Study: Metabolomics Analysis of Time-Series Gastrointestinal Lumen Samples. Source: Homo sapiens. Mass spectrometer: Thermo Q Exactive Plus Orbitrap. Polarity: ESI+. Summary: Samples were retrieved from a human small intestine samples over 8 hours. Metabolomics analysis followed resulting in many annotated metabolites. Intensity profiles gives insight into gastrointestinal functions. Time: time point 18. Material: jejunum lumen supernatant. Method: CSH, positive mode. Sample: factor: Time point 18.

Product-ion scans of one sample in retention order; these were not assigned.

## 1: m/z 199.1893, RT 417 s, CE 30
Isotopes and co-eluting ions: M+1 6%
199.189|100, 196.948|1, 111.117|1, 74.097|1

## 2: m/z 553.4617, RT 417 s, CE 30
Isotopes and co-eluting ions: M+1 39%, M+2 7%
553.461|100

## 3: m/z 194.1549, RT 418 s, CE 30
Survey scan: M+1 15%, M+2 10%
194.155|100, 135.044|4, 98.060|1

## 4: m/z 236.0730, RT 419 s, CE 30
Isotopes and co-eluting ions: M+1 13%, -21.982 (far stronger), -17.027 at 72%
236.072|23, 219.049|100, 170.974|4, 167.091|4, 145.123|5, 141.001|22, 104.071|39

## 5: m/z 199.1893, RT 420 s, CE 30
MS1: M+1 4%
199.189|100, 196.950|1, 84.089|1, 74.097|1

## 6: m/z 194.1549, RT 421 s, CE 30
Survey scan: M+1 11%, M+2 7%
194.155|100, 135.045|4, 98.060|1

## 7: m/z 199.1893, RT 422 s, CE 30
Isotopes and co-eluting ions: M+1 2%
199.189|100, 100.076|1, 74.097|1

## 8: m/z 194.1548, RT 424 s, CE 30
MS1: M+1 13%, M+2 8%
194.155|100, 135.044|3, 98.060|1

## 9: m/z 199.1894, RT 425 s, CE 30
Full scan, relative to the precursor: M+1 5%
199.189|100, 111.117|1, 83.086|1, 74.097|1

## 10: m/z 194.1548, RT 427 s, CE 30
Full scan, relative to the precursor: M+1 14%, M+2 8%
194.155|100, 135.044|3, 98.060|1

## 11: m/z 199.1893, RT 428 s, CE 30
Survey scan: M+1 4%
199.189|100, 100.076|1, 83.086|1, 74.097|1

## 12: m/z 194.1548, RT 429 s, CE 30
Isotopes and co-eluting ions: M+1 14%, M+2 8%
194.155|100, 135.044|4, 98.060|1

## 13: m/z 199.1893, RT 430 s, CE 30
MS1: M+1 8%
199.189|100, 74.097|1

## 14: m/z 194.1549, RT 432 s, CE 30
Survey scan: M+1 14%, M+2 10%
194.155|100, 135.044|4, 98.060|1

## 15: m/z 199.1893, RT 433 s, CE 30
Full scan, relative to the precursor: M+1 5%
199.189|100, 100.076|1, 83.086|1, 74.097|1

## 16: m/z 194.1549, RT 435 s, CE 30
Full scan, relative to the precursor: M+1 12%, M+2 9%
194.155|100, 135.045|4, 98.060|1

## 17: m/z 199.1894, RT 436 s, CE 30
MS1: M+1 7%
199.189|100, 74.097|1

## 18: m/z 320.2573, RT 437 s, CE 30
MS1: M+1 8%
320.257|100, 202.550|3, 181.060|2, 165.038|2, 163.336|2, 92.754|2, 84.781|2, 78.439|2

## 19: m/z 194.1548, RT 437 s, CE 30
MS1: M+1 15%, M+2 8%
194.155|100, 135.045|4, 98.060|1

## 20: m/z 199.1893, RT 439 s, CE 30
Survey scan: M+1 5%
199.189|100, 100.076|1, 84.089|1, 83.086|1, 74.097|1

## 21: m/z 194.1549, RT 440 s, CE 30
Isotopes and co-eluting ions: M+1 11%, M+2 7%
194.155|100, 135.044|3, 98.060|1

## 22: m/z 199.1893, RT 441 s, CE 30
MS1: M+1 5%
199.189|100, 100.076|1, 83.086|1, 74.097|1

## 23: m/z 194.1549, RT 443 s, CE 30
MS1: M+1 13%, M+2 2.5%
194.155|100, 135.044|3, 98.060|1, 84.045|1

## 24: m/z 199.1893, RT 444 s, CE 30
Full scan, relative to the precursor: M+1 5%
199.189|100, 196.936|1, 74.097|1

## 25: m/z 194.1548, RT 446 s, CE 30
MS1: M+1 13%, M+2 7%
194.155|100, 135.045|4, 98.060|1

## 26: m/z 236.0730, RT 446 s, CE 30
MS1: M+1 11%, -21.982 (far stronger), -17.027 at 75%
236.072|31, 219.048|100, 200.959|8, 171.122|7, 141.001|23, 128.080|4, 104.071|36, 95.050|5

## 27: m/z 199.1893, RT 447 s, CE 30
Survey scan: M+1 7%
199.189|100, 100.076|1, 74.097|1

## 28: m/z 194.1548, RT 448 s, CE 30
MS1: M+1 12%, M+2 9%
194.155|100, 135.045|3, 98.060|1

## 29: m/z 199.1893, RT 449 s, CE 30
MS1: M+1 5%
199.189|100, 196.938|1, 83.086|1, 74.097|1

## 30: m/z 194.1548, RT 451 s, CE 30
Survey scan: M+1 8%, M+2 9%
194.155|100, 135.045|3, 98.060|1

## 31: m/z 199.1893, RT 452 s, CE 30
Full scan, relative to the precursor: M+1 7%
199.189|100, 196.930|1, 100.076|1, 74.097|1

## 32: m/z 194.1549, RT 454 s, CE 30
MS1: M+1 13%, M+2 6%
194.155|100, 135.045|3, 98.060|1

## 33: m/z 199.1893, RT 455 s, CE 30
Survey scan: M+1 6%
199.189|100, 83.086|1, 74.097|1

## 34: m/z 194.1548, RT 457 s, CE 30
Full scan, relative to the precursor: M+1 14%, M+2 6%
194.155|100, 135.044|3, 98.060|1

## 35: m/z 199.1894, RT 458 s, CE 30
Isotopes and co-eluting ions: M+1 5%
199.189|100, 100.076|1, 74.097|1

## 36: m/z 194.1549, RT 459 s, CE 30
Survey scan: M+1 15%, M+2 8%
194.155|100, 135.045|3, 98.060|1

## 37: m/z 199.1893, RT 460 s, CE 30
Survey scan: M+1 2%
199.190|100, 83.086|1, 74.097|1

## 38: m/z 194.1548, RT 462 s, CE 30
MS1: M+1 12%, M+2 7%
194.155|100, 135.044|3, 98.060|1

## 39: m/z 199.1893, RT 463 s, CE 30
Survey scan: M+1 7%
199.189|100, 83.086|1, 74.097|1

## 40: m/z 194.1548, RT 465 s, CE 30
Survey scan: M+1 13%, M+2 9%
194.155|100, 135.045|4, 98.060|1

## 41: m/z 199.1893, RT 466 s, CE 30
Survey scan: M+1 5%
199.189|100, 83.086|1, 74.097|1

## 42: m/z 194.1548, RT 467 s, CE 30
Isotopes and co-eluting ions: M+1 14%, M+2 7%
194.155|100, 135.044|3, 98.060|1

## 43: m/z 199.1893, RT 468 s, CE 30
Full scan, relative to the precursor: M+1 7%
199.189|100, 196.942|1, 74.097|1

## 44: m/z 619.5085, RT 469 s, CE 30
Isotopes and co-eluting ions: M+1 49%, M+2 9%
619.509|100, 583.218|1, 397.155|1, 370.459|1, 268.284|1, 251.163|51, 171.092|1, 92.877|1, 90.891|1

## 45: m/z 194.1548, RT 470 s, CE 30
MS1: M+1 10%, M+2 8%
194.155|100, 135.045|3, 98.060|1

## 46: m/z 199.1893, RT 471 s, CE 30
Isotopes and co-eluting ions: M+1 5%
199.189|100, 74.096|1

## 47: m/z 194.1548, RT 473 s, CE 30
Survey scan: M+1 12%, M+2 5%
194.155|100, 135.044|3, 98.060|1

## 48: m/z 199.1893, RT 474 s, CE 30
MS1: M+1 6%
199.189|100, 74.097|1

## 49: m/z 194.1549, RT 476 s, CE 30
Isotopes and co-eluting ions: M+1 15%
194.155|100, 135.045|3, 98.060|1

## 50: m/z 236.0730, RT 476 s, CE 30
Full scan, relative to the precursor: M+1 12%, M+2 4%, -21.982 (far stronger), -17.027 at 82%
236.073|21, 219.048|100, 219.026|7, 141.001|19, 115.022|4, 104.071|34

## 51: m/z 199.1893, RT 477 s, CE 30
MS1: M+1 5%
199.189|100, 83.085|1, 74.097|1

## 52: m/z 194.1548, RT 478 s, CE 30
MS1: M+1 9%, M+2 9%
194.155|100, 135.044|4, 98.060|1

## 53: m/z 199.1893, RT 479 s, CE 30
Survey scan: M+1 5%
199.189|100, 74.097|1

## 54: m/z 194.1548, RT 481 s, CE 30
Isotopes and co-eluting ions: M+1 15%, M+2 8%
194.155|100, 135.044|3, 98.060|1

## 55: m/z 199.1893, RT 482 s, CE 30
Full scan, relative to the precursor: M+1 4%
199.189|100, 196.913|1, 100.076|1, 83.086|1, 74.097|1

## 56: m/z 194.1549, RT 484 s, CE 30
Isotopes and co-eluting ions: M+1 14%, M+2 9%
194.155|100, 135.045|4, 98.060|1

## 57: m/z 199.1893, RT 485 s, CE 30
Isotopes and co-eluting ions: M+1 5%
199.189|100, 74.097|1

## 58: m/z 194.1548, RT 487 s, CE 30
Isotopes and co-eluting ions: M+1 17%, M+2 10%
194.155|100, 135.044|3, 98.060|1

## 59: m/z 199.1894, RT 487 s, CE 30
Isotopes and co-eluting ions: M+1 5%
199.189|100, 196.921|1, 100.076|1, 74.097|1

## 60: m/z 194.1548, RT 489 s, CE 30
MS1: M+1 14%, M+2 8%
194.155|100, 135.044|4, 98.060|1

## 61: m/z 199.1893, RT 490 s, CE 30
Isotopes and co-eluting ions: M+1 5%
199.189|100, 83.086|1, 74.096|1

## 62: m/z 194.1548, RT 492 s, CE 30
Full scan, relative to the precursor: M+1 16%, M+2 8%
194.155|100, 135.045|3, 98.060|1

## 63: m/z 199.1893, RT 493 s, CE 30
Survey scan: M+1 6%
199.189|100, 100.076|1, 83.086|1, 74.097|1
